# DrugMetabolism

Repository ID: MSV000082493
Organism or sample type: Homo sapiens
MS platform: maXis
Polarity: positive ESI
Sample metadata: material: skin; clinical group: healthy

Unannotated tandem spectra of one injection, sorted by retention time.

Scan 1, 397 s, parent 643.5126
643.5128,100  255.2316,18  641.4957,9  283.2654,8  89.0554,5  117.0871,5  233.1770,2  256.2812,2  175.1359,2  227.2007,2  155.0848,2  224.1728,2  269.2516,2  166.1298,2  227.1540,1  309.1981,1  395.3344,1  133.0769,1  256.2356,1  641.6570,1  124.0825,1  289.1720,1  343.2666,1  408.3033,1  459.2879,1  230.1964,1  209.0982,1  289.2887,1

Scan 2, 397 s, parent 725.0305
281.2469,100  282.2512,39  663.4575,26  664.4543,19  117.0867,18  221.1361,17  175.1332,16  607.3873,14  227.2022,14  722.5590,14  177.1117,14  89.0568,13  546.5325,12  307.2646,11  133.0857,11  721.5541,11  108.0818,10  722.0333,10  262.2575,9  722.5164,9  495.2628,8  608.3891,8  297.2434,8  99.0758,7  551.3209,7  85.0952,6  159.1362,6  709.5811,6

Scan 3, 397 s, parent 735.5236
281.2461,100  282.2464,25  309.2822,20  117.0869,12  283.2483,8  264.1819,8  325.2762,7  366.7683,7  99.0394,7  732.5290,6  310.2815,6  111.1135,6  347.7589,5  732.4883,5  89.0543,5  301.2356,5  467.8279,5  123.1180,5  133.0820,5  423.3668,5  322.2414,5  95.0813,5  735.5209,5  177.1114,4  733.4789,4  372.2385,4  131.0661,4  227.2032,4

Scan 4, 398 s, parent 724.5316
281.2475,100  282.2485,24  663.4488,19  177.1125,17  117.0882,14  133.0809,10  664.4554,9  607.3961,8  721.5601,7  722.0317,7  551.3257,7  89.0531,6  175.1291,6  253.2151,6  313.3134,5  108.0817,5  265.1622,5  665.4554,5  221.1374,5  546.5302,5  237.2225,5  283.2671,5  552.3419,5  178.1164,5  608.3985,4  233.1728,4  722.5369,4  219.2113,4

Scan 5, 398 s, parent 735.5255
281.2487,100  282.2522,32  309.2780,18  306.2090,11  221.1334,11  101.0536,11  733.5516,11  263.2345,10  350.2346,10  325.2358,8  344.2491,8  117.0894,7  253.2166,7  732.6481,7  734.0120,7  243.1634,7  465.2699,7  188.1079,6  723.3820,6  679.4412,6  732.5091,6  437.8457,6  135.1171,5  310.2838,5  322.2285,5  421.2509,5  186.1267,5  237.2262,5

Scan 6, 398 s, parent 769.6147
769.6163,100  766.5475,8  767.6041,8  307.2665,6  281.2461,6  269.2459,5  233.1759,5  282.2516,4  283.2625,4  767.0613,3  175.1316,3  117.0848,3  253.2124,3  766.0519,3  284.2648,3  309.2823,2  133.0826,2  322.2225,2  115.0719,2  349.1687,2  90.0603,1  389.2896,1  447.2906,1  206.1367,1  758.6404,1  125.0868,1  764.8962,1  254.1394,1

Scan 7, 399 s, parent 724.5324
281.2477,100  663.4538,24  282.2531,18  133.0813,17  177.1097,16  722.5226,13  117.0865,12  253.2173,11  664.4600,11  221.1395,9  721.5504,8  722.0354,8  551.3290,8  283.2603,7  89.0551,6  311.2539,6  607.3929,5  175.1320,5  254.2205,5  342.2791,5  115.0732,5  309.2839,5  721.5091,4  608.4080,4  238.2213,4  327.1926,4  99.1120,4  168.1033,4

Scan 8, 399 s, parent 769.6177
769.6197,100  281.2498,8  767.5978,7  269.2464,5  766.5571,4  283.2637,4  767.0497,4  253.2131,3  766.0419,3  175.1339,3  177.1093,2  307.2672,2  270.2493,2  766.6589,2  137.1299,2  282.2551,2  284.2740,2  191.1760,2  233.1745,2  273.1876,2  765.6552,2  766.4819,1  115.0755,1  195.1465,1  688.5625,1  251.1807,1  308.2661,1  768.0436,1

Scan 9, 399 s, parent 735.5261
281.2458,100  282.2503,19  325.2804,10  344.2527,9  177.1041,8  735.5293,7  623.3839,7  175.1312,6  307.2668,6  221.1343,6  732.9681,6  117.0872,5  322.2354,5  89.0542,5  127.1454,5  309.2799,5  306.7076,5  253.2155,5  417.7777,5  557.3356,5  599.4470,5  95.0839,5  99.1163,5  423.3722,5  380.9062,4  306.2340,4  421.2310,4  278.2130,4

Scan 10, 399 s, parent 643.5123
643.5125,100  255.2312,22  227.2018,12  283.2623,11  177.1116,8  133.0795,7  256.2339,6  641.4756,5  175.1302,4  166.1238,4  89.0537,4  326.2002,3  87.0406,3  442.3211,3  603.5178,2  177.1669,2  146.0942,2  323.2597,2  606.5905,2  113.1261,2  465.8282,2  85.0968,2  310.1890,2  141.1605,2  157.1240,2  191.1032,2  236.1304,2  283.1746,2

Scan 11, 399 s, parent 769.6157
769.6168,100  767.6006,6  281.2459,5  269.2483,4  309.2788,3  282.2510,3  766.5556,3  765.6592,2  766.6732,2  307.2701,2  283.2674,2  253.2136,2  115.0711,2  219.2096,2  108.0818,2  175.1335,2  767.0463,2  186.1264,2  766.0369,2  421.2393,1  427.3470,1  117.0886,1  233.1782,1  284.2697,1  254.2226,1  344.2531,1  195.1554,1  121.0963,1

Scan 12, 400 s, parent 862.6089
117.0881,100  309.2769,83  175.1317,78  215.1461,73  859.0810,72  186.1223,68  244.1646,67  99.0767,66  157.1008,60  233.1707,59  269.2446,58  185.1144,58  115.0712,53  389.2505,49  563.3749,49  503.3230,48  505.3352,48  157.1199,48  859.5884,46  273.1915,44  447.3365,43  331.2273,42  302.2094,41  235.1624,41  291.2174,41  272.1755,40  737.4980,39  206.1389,38

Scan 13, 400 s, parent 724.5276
281.2467,100  663.4527,48  721.5519,31  133.0813,29  177.1098,27  664.4625,25  117.0876,23  722.0234,21  89.0547,18  722.5223,18  253.2155,14  551.3322,14  282.2529,14  607.4040,12  608.3923,10  262.2535,10  708.5822,10  185.1591,9  157.1198,9  254.2184,8  546.5251,7  85.0952,7  140.9341,7  397.2447,7  135.1154,7  665.4557,7  722.9568,7  221.1321,6

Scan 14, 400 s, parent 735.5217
281.2470,100  253.2190,19  282.2542,9  99.1132,9  733.5273,8  322.2514,8  157.1257,7  310.2826,7  133.0800,7  313.3152,7  97.0985,7  89.0572,6  125.1292,6  380.2655,6  333.1969,6  254.2162,6  255.2382,5  244.1636,5  309.2793,5  241.1038,5  583.4357,5  283.2587,5  195.1354,5  277.2136,5  732.9940,5  111.1115,5  151.1577,5  423.3619,5

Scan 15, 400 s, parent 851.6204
175.1315,100  137.1033,56  233.1718,56  117.0873,49  108.0820,48  291.2168,45  115.0725,44  159.1364,34  262.1960,33  204.1566,31  101.0932,29  157.1215,29  195.1478,29  283.2673,28  166.1270,23  284.2639,21  848.6115,20  99.0763,19  847.6407,19  847.5818,18  483.3463,18  848.0952,16  229.1373,16  849.6087,16  87.0395,16  291.7195,16  269.2426,14  349.2539,14

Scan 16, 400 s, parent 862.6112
273.1856,100  859.0796,90  186.1229,83  215.1452,70  117.0878,70  244.1662,67  185.1157,64  175.1314,60  858.5814,59  859.5757,57  233.1747,54  243.1549,53  157.1206,49  858.6710,48  101.0928,47  360.2476,45  272.1798,41  115.0720,38  447.2977,38  331.2295,37  99.0771,37  737.5009,37  302.2084,37  505.3405,37  679.4563,33  621.4164,31  677.4493,30  81.0262,29

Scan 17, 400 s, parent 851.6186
233.1751,100  175.1306,67  117.0886,48  291.2201,44  115.0714,41  262.1953,38  166.1250,37  99.0762,34  108.0824,30  101.0932,28  848.0720,27  137.1054,26  87.0394,22  320.2348,21  157.1197,21  269.2470,19  349.2587,17  465.3438,15  133.0816,14  159.1368,14  283.2680,13  291.7162,13  173.1153,12  483.3586,11  425.3173,11  523.3824,11  367.2636,11  204.1578,10

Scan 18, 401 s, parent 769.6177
769.6172,100  767.6008,6  283.2652,4  117.0895,4  284.2678,3  133.0831,3  281.2518,2  269.2524,2  309.2773,2  241.2130,2  766.5648,2  175.1303,2  765.6601,2  253.2258,1  177.1007,1  766.4811,1  527.3904,1  89.0561,1  232.1618,1  307.2553,1  99.0830,1  157.1152,1  264.1770,1  390.2526,1  405.3645,1  429.2811,1  385.3030,1  681.5463,1

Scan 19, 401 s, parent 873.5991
873.5985,100  871.6227,10  869.6620,10  870.6736,8  309.2830,5  175.1324,5  871.1177,5  447.2927,3  215.1449,3  679.4533,3  233.1722,3  389.2466,3  872.0889,3  870.6000,3  505.3318,3  505.3508,2  621.4214,2  796.5385,2  871.5593,2  115.0748,2  870.0947,2  99.0761,2  177.1142,2  89.0549,2  853.5812,2  869.5837,2  795.5320,2  117.0887,2

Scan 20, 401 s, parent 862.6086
117.0880,100  244.1655,90  175.1315,88  273.1880,79  186.1227,75  859.0753,74  302.2068,74  331.2299,65  233.1755,58  858.5762,56  157.1209,53  215.1430,52  447.2944,52  99.0762,50  621.4172,48  87.0407,48  115.0718,46  389.2583,44  331.7336,44  795.5434,42  505.3391,41  737.5021,40  301.1998,37  563.3774,37  101.0919,34  859.5860,34  157.1024,33  309.2809,32

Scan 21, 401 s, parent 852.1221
175.1328,100  233.1755,82  117.0887,70  291.2197,64  137.1042,56  115.0715,54  108.0832,50  166.1275,49  262.1958,44  157.1207,37  204.1549,34  850.5746,31  87.0389,30  99.0776,29  101.0930,26  283.2630,22  224.1687,20  483.3499,19  599.4339,19  320.2414,19  195.1465,18  349.2603,17  291.7218,15  407.2987,15  425.3147,15  234.1824,14  159.1353,14  133.0852,13

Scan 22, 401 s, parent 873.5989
873.6006,100  869.6611,9  871.1162,8  871.6329,7  870.6708,6  309.2798,4  737.5020,3  503.3181,3  621.4258,2  447.3044,2  186.1232,2  117.0851,2  679.4587,2  99.0732,2  563.3743,2  115.0758,2  331.2224,2  435.2986,1  796.5442,1  176.1371,1  244.1670,1  871.9657,1  418.2693,1  863.6041,1  295.2620,1  157.1016,1  273.1854,1  177.1070,1

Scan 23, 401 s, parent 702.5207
281.2472,100  283.2607,44  282.2527,36  177.1102,30  117.0874,21  221.1379,20  89.0553,18  700.5297,17  699.5277,16  133.0842,15  467.3065,15  237.2184,14  700.0269,12  253.2161,12  365.1348,11  496.3306,11  247.8335,10  291.2169,10  525.8491,9  108.0835,9  309.1924,9  439.2908,8  409.2633,8  447.3020,8  501.7657,8  249.8353,7  438.7916,7  485.2805,7

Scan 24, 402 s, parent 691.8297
233.1774,100  175.1310,98  99.0769,92  117.0895,81  137.1038,73  689.4862,69  115.0725,67  166.1255,66  215.1513,50  157.1200,49  447.2967,43  195.1479,39  282.2440,39  505.3305,39  262.1977,37  281.2526,37  309.2846,37  688.5084,37  204.1537,35  689.9963,35  259.8509,34  302.2103,34  621.4189,34  214.1351,33  243.1605,33  244.1670,31  456.8173,30  253.8511,30

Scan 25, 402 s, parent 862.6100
273.1869,100  117.0877,93  302.2077,93  244.1647,91  215.1452,90  186.1238,78  175.1310,78  859.0783,75  858.5774,65  447.2941,60  115.0720,59  233.1735,51  331.2274,49  157.1210,47  737.4975,45  101.0929,45  679.4588,44  859.5857,41  99.0761,41  389.2528,40  563.3781,39  621.4144,38  243.1578,36  795.5475,33  185.1144,33  503.3190,30  505.3337,30  291.2151,27

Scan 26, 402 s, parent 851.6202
175.1311,100  233.1747,83  117.0882,61  291.2158,43  166.1256,38  137.1034,32  262.1945,30  115.0711,28  108.0823,27  157.1200,26  204.1527,24  101.0929,22  99.0775,21  320.2390,19  87.0404,17  195.1488,16  349.2576,16  269.2464,15  367.2709,15  234.1758,14  159.1351,12  291.7165,12  425.3051,11  283.2632,10  378.2789,9  483.3534,9  599.4424,9  176.1352,9

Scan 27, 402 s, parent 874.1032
874.1039,100  872.5953,32  871.1180,10  871.6246,7  870.6735,6  872.1235,6  871.6849,5  215.1420,4  869.6735,3  870.6177,3  186.1243,3  447.2902,2  309.2808,2  679.4631,2  505.3369,2  295.2630,2  795.5391,2  157.1183,2  737.5012,2  870.1147,2  175.1324,2  871.5536,1  389.2578,1  233.1776,1  117.0865,1  680.4514,1  853.5806,1  562.3648,1

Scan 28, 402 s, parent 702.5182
281.2472,100  283.2634,32  133.0819,18  282.2532,18  177.1118,17  365.1353,15  700.5040,12  117.0842,12  284.2670,9  700.0073,9  699.5451,8  175.1328,8  409.2718,8  467.8100,8  247.8304,8  447.2939,8  525.8531,7  155.0959,7  89.0558,7  409.7692,7  311.7512,7  253.2175,6  485.2943,6  699.4753,6  496.8282,6  85.0965,5  524.8408,5  313.3117,5

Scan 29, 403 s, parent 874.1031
874.1022,100  872.5955,22  871.6238,13  871.1196,11  872.1311,8  870.6691,4  215.1446,2  186.1206,2  869.6642,2  117.0880,2  309.2790,2  331.2253,2  679.4650,2  206.1403,2  795.5482,2  273.1827,2  157.1186,1  295.2623,1  563.3724,1  244.1678,1  853.5795,1  233.1757,1  505.3373,1  389.2552,1  175.1323,1  680.4688,1  737.4982,1  360.2440,1

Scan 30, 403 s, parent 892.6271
117.0868,100  244.1635,98  186.1230,91  233.1751,74  273.1897,70  175.1329,67  302.2071,61  389.2518,61  215.1434,59  889.6611,55  563.3796,51  157.1038,49  505.3413,47  621.4121,45  447.2899,44  853.5807,43  679.4645,41  737.4909,41  206.1380,40  101.0909,38  331.2280,37  863.6144,34  863.1075,33  795.5413,29  99.0744,29  735.4873,27  890.6560,25  622.4193,24

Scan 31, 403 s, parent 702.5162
281.2488,100  282.2515,25  283.2658,22  133.0825,16  89.0551,11  253.2159,11  117.0873,10  699.5449,9  496.3271,9  467.8092,9  134.0910,8  699.4841,7  447.2944,7  213.1176,7  221.1377,6  233.1853,6  305.8688,6  700.0153,6  525.8458,6  380.2439,6  700.5233,5  284.2691,5  87.0398,5  161.1168,5  199.1255,5  99.0780,5  121.0944,5  357.3376,5

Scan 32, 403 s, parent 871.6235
869.6729,100  871.6229,99  621.4149,40  447.2879,23  737.5080,21  175.1316,20  868.6487,19  563.3718,18  679.4574,17  302.2078,16  244.1677,14  870.1019,13  505.3363,13  867.6197,12  117.0874,12  853.5853,12  622.4217,11  273.1866,11  186.1249,11  677.4692,10  506.3327,9  99.0757,9  215.1428,9  206.1385,9  387.2357,8  680.4753,8  795.5382,8  738.5038,8

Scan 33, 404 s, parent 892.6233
117.0882,100  244.1649,75  186.1234,71  175.1306,63  447.2917,61  273.1871,55  215.1439,54  505.3422,49  389.2660,47  889.6617,46  563.3786,42  302.2050,36  331.2289,36  360.2536,35  863.6187,31  99.0760,31  863.1081,30  679.4578,30  233.1747,29  737.5094,29  302.7071,27  206.1405,27  418.2891,27  621.4220,24  157.1203,23  235.1611,22  291.2171,22  101.0919,22

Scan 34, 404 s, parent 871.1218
871.1188,100  867.6552,39  621.4185,37  563.3817,31  215.1428,26  679.4624,26  447.3005,24  273.1851,20  737.4957,20  505.3373,18  853.5861,18  186.1206,18  117.0869,16  295.2648,15  157.1199,15  869.1444,15  227.2042,14  868.6298,14  175.1303,14  869.5651,13  389.2606,12  115.0745,11  302.2076,11  233.1692,11  795.5390,11  99.0765,11  101.0914,11  868.5396,10

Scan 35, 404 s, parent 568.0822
117.0874,100  108.0827,78  411.3609,78  175.1319,73  137.1048,46  166.1268,44  115.0707,32  412.3654,27  99.0768,20  157.1230,19  204.1507,16  87.0401,15  116.0745,14  101.0932,14  367.2666,13  118.0942,13  565.5591,11  550.5182,11  565.3718,11  282.2816,9  231.1586,9  233.1988,8  299.3071,8  291.2173,8  173.1177,7  262.2004,7  283.2840,7  97.0589,7

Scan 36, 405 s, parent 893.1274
302.2076,100  215.1445,85  244.1665,85  273.1867,82  186.1231,72  175.1313,70  101.0930,60  447.3052,60  389.2606,58  117.0884,57  889.6581,55  233.1787,55  862.6119,51  679.4648,47  621.4133,44  863.1103,43  505.3385,41  360.2530,38  563.3810,37  795.5446,36  331.2310,33  418.2888,30  99.0770,29  291.2206,29  890.6522,28  737.5050,26  159.1378,25  157.1021,24

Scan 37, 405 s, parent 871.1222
871.1295,100  447.2964,43  505.3341,42  867.6480,40  737.4974,39  563.3802,39  621.4153,36  795.5438,34  868.6550,29  117.0868,29  853.5848,27  680.4697,25  389.2649,25  175.1311,23  99.0777,22  115.0711,21  215.1440,20  679.4583,20  869.5688,20  186.1230,19  622.4234,18  101.0934,18  157.1208,16  738.5034,15  233.1728,15  206.1413,14  133.0844,14  227.1983,14

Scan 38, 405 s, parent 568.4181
117.0884,100  108.0834,94  411.3619,93  175.1301,74  137.1044,42  87.0402,29  233.1797,26  166.1239,25  115.0733,23  101.0926,22  291.2207,17  367.2711,15  483.3566,13  412.3639,13  262.2010,12  195.1475,11  565.5710,10  234.1775,9  99.0751,8  157.1214,8  176.1465,7  204.1537,7  232.1629,7  566.5673,6  118.0889,6  315.1567,6  88.0454,5  245.2244,5

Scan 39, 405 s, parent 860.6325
186.1230,100  273.1876,86  117.0875,82  244.1653,82  302.2062,74  859.0758,67  621.4190,66  215.1445,62  858.5803,61  389.2513,59  447.2932,58  505.3349,58  563.3752,56  679.4615,53  175.1322,50  795.5419,46  331.2280,46  737.4998,44  157.1208,42  99.0773,35  157.0999,35  101.0919,34  233.1742,33  360.2526,30  115.0713,28  853.5895,25  680.4648,23  81.0260,21

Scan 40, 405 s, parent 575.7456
108.0820,100  137.1066,87  117.0885,57  166.1280,45  175.1338,44  412.3663,38  157.0996,35  215.1514,33  447.2878,33  573.4556,31  99.0780,31  233.1679,30  389.2537,28  563.3807,26  81.0276,25  413.3691,24  273.1862,23  195.1475,23  176.7880,18  159.1368,16  115.0748,15  505.3365,15  331.1972,14  186.1186,14  195.7914,14  244.1653,14  367.2654,13  157.1262,13

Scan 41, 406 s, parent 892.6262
244.1659,100  273.1878,99  302.2104,92  186.1243,77  117.0865,76  331.2269,76  215.1445,73  175.1318,72  563.3777,60  302.7075,56  863.6112,55  360.2507,52  737.5037,52  157.1216,51  621.4203,46  447.3034,45  889.6617,44  863.1108,41  679.4630,41  862.6104,40  233.1738,36  291.2143,34  418.2867,33  206.1372,33  274.1901,32  311.2172,32  795.5427,32  389.2603,31

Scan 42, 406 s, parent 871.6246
871.6270,100  869.6694,25  563.3788,20  621.4152,19  679.4631,18  233.1759,18  447.2951,16  186.1242,16  273.1859,15  117.0871,15  389.2563,15  868.6481,15  795.5386,15  870.1177,13  505.3296,13  244.1654,12  215.1502,12  309.2790,12  331.2133,11  867.6724,10  295.2584,9  737.4985,9  853.5814,9  360.2475,8  175.1350,8  133.0832,7  387.2244,7  680.4722,7

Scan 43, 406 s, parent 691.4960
281.2488,100  117.0874,61  175.1318,60  108.0832,56  137.1032,54  215.1487,52  233.1714,41  195.1501,38  166.1254,33  291.2178,32  99.0758,23  254.1796,21  282.2520,21  195.8031,20  157.1193,19  621.4178,18  115.0695,17  234.8332,16  273.1865,15  447.2932,15  389.2552,14  227.2041,13  231.1645,13  306.2163,13  234.1738,12  448.2902,11  390.2458,11  411.3274,11

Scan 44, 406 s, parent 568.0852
117.0879,100  108.0823,90  175.1322,65  137.1045,41  233.1747,34  115.0717,33  99.0763,18  87.0384,11  166.1294,11  195.1457,11  565.5660,11  157.1201,11  176.1351,11  101.0903,10  159.1348,9  204.1534,9  291.2186,8  282.2781,7  565.5121,7  483.3553,7  367.2663,6  203.1429,6  565.4587,6  224.1645,6  349.2620,6  118.0849,5  174.1283,5  79.0593,5

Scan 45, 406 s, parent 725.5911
725.5903,100  722.5253,8  663.4551,7  722.0214,5  723.5801,5  309.2788,4  664.4496,4  723.5406,3  551.3275,3  269.2491,3  607.3940,2  284.2658,2  723.0276,2  307.2574,2  495.2575,1  281.2433,1  115.0773,1  469.3475,1  283.2586,1  608.4014,1  665.4745,1  723.6405,1  137.1294,1  309.1940,1  552.3279,1  333.1882,1  486.3239,1  310.2802,1

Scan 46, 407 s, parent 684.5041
117.0873,100  175.1308,77  681.5692,59  233.1755,57  281.2493,49  108.0817,35  157.1203,31  682.5633,24  137.1057,22  681.4821,22  115.0723,18  166.1270,18  309.2779,16  99.0742,16  291.2170,15  87.0388,14  118.0921,14  101.0932,14  83.0822,13  133.0822,13  282.2484,11  283.2654,11  159.1370,9  251.1871,9  367.2682,9  234.1837,9  262.1971,9  349.2567,8

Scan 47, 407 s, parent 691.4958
281.2481,100  117.0881,74  137.1051,66  175.1312,57  215.1467,56  233.1731,55  108.0816,36  115.0721,33  87.0385,31  186.1214,31  291.2148,30  133.0834,24  447.2964,23  389.2526,23  166.1243,22  81.0254,20  157.1196,19  309.2773,19  427.8016,19  273.1898,19  195.1473,18  99.0762,17  234.1726,17  118.0885,17  227.1992,16  349.2576,16  224.1693,16  206.1437,16

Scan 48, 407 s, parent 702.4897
702.4870,100  283.2640,52  700.0143,21  253.2162,17  700.5170,12  281.2493,9  175.1293,8  282.2508,8  284.2640,8  233.1733,6  247.8277,6  117.0864,6  409.7750,5  438.2831,5  554.3757,5  467.3069,5  177.1055,4  447.2932,4  380.2489,4  89.0553,4  186.1218,4  699.5301,4  248.1626,4  496.3462,3  365.1473,3  700.5947,3  612.4049,3  191.1780,3

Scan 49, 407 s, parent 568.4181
117.0865,100  108.0832,83  137.1042,55  175.1318,54  233.1754,34  166.1243,27  204.1548,26  115.0719,23  99.0758,16  157.1226,16  309.2237,15  79.0587,14  87.0420,12  262.1976,12  367.2776,10  176.1404,10  565.5634,8  331.2642,8  173.1155,7  566.5864,7  264.2704,7  396.0306,6  425.3391,6  281.2944,6  299.3033,6  81.0619,6  146.1090,5  333.2784,5

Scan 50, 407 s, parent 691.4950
281.2477,100  117.0872,68  137.1039,59  166.1259,58  108.0829,54  175.1315,48  215.1496,35  195.8038,33  233.1776,30  99.0768,29  115.0707,25  273.1872,24  195.1489,23  227.2016,22  101.0928,22  505.3263,21  157.1213,19  291.2175,19  177.1114,18  89.0563,18  283.2594,18  621.4236,14  309.2775,14  228.2034,13  186.1219,13  282.2478,13  264.1765,13  563.3686,13

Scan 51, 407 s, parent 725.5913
725.5903,100  663.4461,5  281.2471,5  607.3978,3  723.5718,3  664.4531,3  269.2354,3  284.2670,2  551.3401,2  309.2747,2  723.0303,2  722.6488,2  269.2563,2  495.2630,1  233.1748,1  421.2395,1  117.0897,1  722.5307,1  399.3547,1  253.2205,1  344.2409,1  722.0266,1  282.2476,1  283.2574,1  723.1221,1  608.4092,1  270.2499,1  665.4572,1
